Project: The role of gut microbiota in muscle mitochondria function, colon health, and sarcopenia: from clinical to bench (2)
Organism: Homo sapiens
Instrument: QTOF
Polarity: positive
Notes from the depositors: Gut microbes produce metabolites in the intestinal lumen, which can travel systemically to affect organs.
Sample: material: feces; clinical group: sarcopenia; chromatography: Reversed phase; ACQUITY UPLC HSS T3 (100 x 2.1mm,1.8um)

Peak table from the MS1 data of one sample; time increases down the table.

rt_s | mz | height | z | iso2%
609 | 473.3 | 1.1e3 | - | -
609 | 439.3 | 2.9e2 | - | -
610 | 619.4 | 5.4e2 | - | -
610 | 424.4 | 1.8e3 | 1 | -
610 | 340.2 | 8.1e2 | - | -
610 | 283.3 | 4.7e2 | - | -
611 | 570.4 | 1.5e3 | 1 | -
611 | 575.4 | 5.9e2 | - | -
611 | 429.3 | 1.5e3 | 1 | -
611 | 526.4 | 4.3e2 | - | -
611 | 239.1 | 2.9e2 | - | -
612 | 408.4 | 4.0e2 | - | -
612 | 380.3 | 9.2e2 | - | -
612 | 385.3 | 7.6e2 | - | -
612 | 829.7 | 4.1e2 | - | -
612 | 195.1 | 3.2e2 | - | -
612 | 336.3 | 3.1e2 | - | -
612 | 229.1 | 2.8e2 | - | -
613 | 501.4 | 1.8e3 | 1 | -
613 | 461.4 | 8.3e2 | - | -
613 | 618.4 | 3.8e2 | - | -
614 | 443.3 | 8.9e2 | 1 | -
614 | 279.2 | 3.2e2 | - | -
615 | 419.3 | 1.8e3 | 1 | -
615 | 433.3 | 4.2e2 | - | -
616 | 574.3 | 1.0e3 | - | -
616 | 449.3 | 4.2e2 | - | -
616 | 505.3 | 4.2e2 | - | -
616 | 579.3 | 6.2e2 | - | -
616 | 501.4 | 2.7e2 | - | -
617 | 305.3 | 4.4e2 | - | -
617 | 363.3 | 1.3e3 | 1 | -
617 | 341.3 | 9.8e2 | - | -
618 | 559.4 | 3.9e2 | - | -
619 | 163.1 | 4.0e2 | - | -
620 | 471.3 | 4.0e2 | - | -
620 | 431.4 | 1.2e3 | 1 | -
620 | 280.3 | 1.2e3 | - | -
620 | 448.4 | 8.3e2 | - | -
620 | 469.3 | 6.4e2 | - | -
620 | 447.3 | 2.7e2 | - | -
621 | 277.3 | 8.3e2 | - | -
621 | 436.3 | 8.0e2 | - | -
621 | 377.3 | 5.7e2 | - | -
621 | 470.3 | 3.4e2 | - | -
621 | 385.3 | 2.9e2 | - | -
621 | 441.3 | 2.2e3 | 1 | -
623 | 383.3 | 7.2e2 | - | -
623 | 423.3 | 3.7e2 | - | -
623 | 441.3 | 2.0e3 | 1 | -
623 | 600.4 | 1.3e3 | - | -
623 | 403.3 | 1.0e3 | - | -
624 | 404.3 | 1.1e3 | - | -
624 | 300.3 | 7.6e2 | - | -
624 | 614.5 | 2.7e2 | - | -
625 | 601.4 | 6.7e2 | - | -
626 | 463.3 | 3.2e2 | - | -
628 | 501.4 | 4.0e2 | - | -
628 | 559.4 | 3.2e2 | - | -
629 | 582.2 | 3.3e2 | - | -
629 | 428.3 | 7.0e2 | - | -
629 | 433.3 | 5.9e2 | - | -
629 | 583.3 | 4.6e2 | - | -
630 | 487.4 | 9.1e2 | - | -
630 | 746.6 | 4.6e2 | - | -
630 | 459.3 | 4.4e2 | - | -
630 | 429.3 | 3.7e2 | - | -
630 | 461.4 | 3.0e2 | - | -
630 | 581.2 | 2.9e2 | - | -
630 | 566.3 | 1.0e3 | - | -
630 | 429.4 | 8.8e2 | - | -
630 | 372.3 | 8.0e2 | - | -
630 | 549.2 | 6.5e2 | - | -
630 | 637.4 | 4.1e2 | - | -
630 | 463.3 | 4.1e2 | - | -
630 | 441.3 | 3.6e2 | - | -
631 | 533.3 | 2.2e3 | 1 | 12
631 | 567.3 | 2.1e3 | 1 | -
631 | 279.2 | 5.0e2 | - | -
631 | 403.3 | 3.5e2 | - | -
631 | 579.3 | 1.0e3 | 1 | -
631 | 533.4 | 4.9e2 | - | -
631 | 532.2 | 3.8e2 | - | -
631 | 159.0 | 3.2e2 | - | -
631 | 463.3 | 3.0e2 | - | -
632 | 702.5 | 8.6e2 | 1 | -
632 | 659.5 | 5.1e2 | - | -
633 | 309.2 | 9.5e2 | - | -
633 | 381.3 | 8.1e2 | - | -
633 | 277.2 | 4.2e2 | - | -
633 | 505.3 | 3.0e2 | - | -
633 | 185.1 | 1.2e3 | - | -
633 | 331.2 | 5.2e2 | - | -
633 | 663.5 | 4.7e2 | - | -
633 | 205.1 | 3.7e2 | - | -
634 | 399.3 | 3.3e2 | - | -
634 | 427.3 | 3.1e2 | - | -
634 | 405.3 | 1.4e3 | - | -
634 | 313.3 | 5.8e2 | - | -
634 | 295.2 | 4.9e2 | - | -
635 | 607.3 | 6.8e2 | - | -
636 | 606.2 | 6.4e2 | - | -
637 | 658.5 | 2.0e3 | 1 | -
637 | 637.4 | 5.4e2 | - | -
637 | 375.3 | 1.4e3 | - | -
637 | 571.5 | 1.0e3 | - | -
637 | 275.2 | 8.7e2 | - | -
637 | 388.3 | 4.1e2 | - | -
637 | 352.3 | 4.1e2 | - | -
637 | 374.3 | 3.5e2 | - | -
638 | 619.4 | 7.5e2 | - | -
638 | 607.3 | 3.3e2 | - | -
639 | 309.2 | 6.2e2 | - | -
639 | 618.4 | 5.5e2 | - | -
639 | 400.3 | 3.9e2 | - | -
639 | 401.3 | 2.8e2 | - | -
639 | 403.3 | 2.6e2 | - | -
640 | 326.3 | 7.0e2 | - | -
640 | 575.4 | 8.5e2 | 1 | -
641 | 393.3 | 9.7e2 | - | -
641 | 353.3 | 3.1e2 | - | -
642 | 531.4 | 1.2e3 | 1 | 22
642 | 89.1 | 4.0e2 | - | -
642 | 108.0 | 3.7e2 | - | -
642 | 429.3 | 3.0e2 | - | -
643 | 487.4 | 2.1e3 | 1 | -
643 | 239.1 | 5.8e2 | - | -
643 | 151.1 | 4.5e2 | - | -
643 | 327.2 | 2.9e2 | - | -
643 | 377.3 | 5.5e2 | - | -
644 | 560.4 | 9.3e2 | - | -
644 | 355.3 | 6.7e2 | - | -
644 | 195.1 | 4.7e2 | - | -
644 | 283.2 | 3.8e2 | - | -
644 | 584.4 | 2.6e2 | - | -
644 | 459.3 | 2.4e2 | - | -
645 | 444.3 | 6.6e2 | - | -
645 | 660.3 | 4.3e2 | - | -
645 | 461.4 | 5.9e2 | - | -
646 | 485.3 | 3.0e2 | - | -
646 | 94.0 | 5.1e2 | - | -
647 | 399.3 | 1.3e3 | - | -
647 | 335.3 | 9.3e2 | - | -
647 | 350.3 | 7.6e2 | - | -
647 | 317.2 | 6.8e2 | - | -
647 | 561.4 | 2.8e2 | - | -
648 | 409.4 | 8.8e2 | - | -
648 | 431.4 | 5.7e2 | - | -
650 | 299.3 | 7.1e2 | - | -
650 | 256.3 | 5.5e2 | - | -
650 | 159.0 | 3.3e2 | - | -
650 | 319.3 | 8.0e2 | - | -
651 | 550.3 | 2.3e3 | - | -
651 | 379.3 | 1.3e3 | 1 | -
651 | 361.3 | 7.1e2 | - | -
651 | 501.4 | 2.8e2 | - | -
652 | 397.4 | 5.4e2 | - | -
652 | 386.4 | 4.2e2 | - | -
652 | 419.4 | 3.6e2 | - | -
653 | 227.1 | 1.2e3 | - | -
654 | 409.4 | 1.4e3 | 1 | -
654 | 87.0 | 5.5e2 | - | -
654 | 108.0 | 2.8e2 | - | -
654 | 398.3 | 5.4e2 | - | -
654 | 623.3 | 3.5e2 | - | -
654 | 529.9 | 3.4e2 | - | -
654 | 600.5 | 3.3e2 | - | -
655 | 311.3 | 5.0e2 | - | -
656 | 531.3 | 1.6e3 | 1 | 20
656 | 339.3 | 1.0e3 | - | -
656 | 548.3 | 9.6e2 | - | -
656 | 553.3 | 4.5e2 | - | -
656 | 333.2 | 3.2e2 | - | -
657 | 377.3 | 3.9e2 | - | -
657 | 439.4 | 4.1e2 | - | -
658 | 598.4 | 6.4e2 | - | -
658 | 702.5 | 2.6e2 | - | -
658 | 659.3 | 1.2e3 | 1 | -
658 | 599.4 | 4.9e2 | - | -
658 | 419.3 | 3.4e2 | - | -
658 | 663.5 | 2.9e2 | - | -
659 | 637.3 | 1.2e3 | 1 | -
659 | 561.4 | 3.5e2 | - | -
660 | 279.2 | 4.4e2 | - | -
661 | 429.3 | 4.9e2 | - | -
661 | 413.3 | 4.7e2 | - | -
662 | 679.4 | 6.0e2 | - | -
663 | 650.3 | 5.0e2 | - | -
663 | 701.4 | 3.4e2 | - | -
663 | 559.4 | 3.2e2 | - | -
663 | 405.3 | 1.6e3 | 1 | -
663 | 365.3 | 9.9e2 | - | -
663 | 376.3 | 9.1e2 | 1 | -
663 | 609.3 | 4.6e2 | - | -
663 | 499.3 | 4.5e2 | - | -
664 | 305.3 | 1.2e3 | - | -
664 | 567.3 | 8.6e2 | 1 | -
664 | 611.3 | 3.2e2 | - | -
664 | 459.3 | 4.4e2 | - | -
665 | 303.3 | 1.7e3 | 1 | -
